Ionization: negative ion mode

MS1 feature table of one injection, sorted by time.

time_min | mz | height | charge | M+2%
0.15 | 253.843 | 6.1e0 | - | -
0.15 | 542.740 | 4.1e0 | - | -
0.15 | 454.791 | 3.0e0 | - | -
0.17 | 219.835 | 1.0e1 | - | -
0.17 | 145.901 | 9.7e0 | - | -
0.20 | 146.943 | 9.1e0 | - | -
0.20 | 318.775 | 5.1e0 | - | -
0.22 | 184.889 | 1.0e1 | - | -
0.24 | 220.829 | 1.3e1 | - | -
0.24 | 547.756 | 3.0e0 | - | -
0.25 | 540.731 | 7.1e0 | - | -
0.27 | 189.885 | 6.1e0 | - | -
0.27 | 534.708 | 6.1e0 | - | -
0.29 | 262.829 | 5.1e0 | - | -
0.29 | 103.923 | 5.1e0 | - | -
0.29 | 421.760 | 4.1e0 | - | -
0.32 | 188.887 | 1.1e1 | - | -
0.34 | 476.683 | 4.1e0 | - | -
0.34 | 514.751 | 4.1e0 | - | -
0.36 | 449.701 | 1.0e1 | - | -
0.36 | 457.799 | 6.1e0 | - | -
0.36 | 554.636 | 5.5e0 | - | -
0.36 | 547.706 | 5.1e0 | - | -
0.36 | 359.719 | 3.0e0 | - | -
0.37 | 447.812 | 7.1e0 | - | -
0.37 | 250.856 | 4.1e0 | - | -
0.39 | 144.901 | 1.3e1 | - | -
0.39 | 142.898 | 1.3e1 | - | -
0.42 | 187.892 | 6.1e0 | - | -
0.44 | 219.832 | 1.4e1 | - | -
0.46 | 148.906 | 1.1e1 | - | -
0.48 | 310.786 | 1.2e1 | - | -
0.48 | 364.728 | 1.0e1 | - | -
0.49 | 218.833 | 1.4e1 | - | -
0.49 | 235.824 | 7.1e0 | - | -
0.51 | 102.933 | 9.1e0 | - | -
0.51 | 352.856 | 8.1e0 | - | -
0.51 | 396.836 | 7.1e0 | - | -
0.51 | 103.920 | 6.1e0 | - | -
0.51 | 236.871 | 3.0e0 | - | -
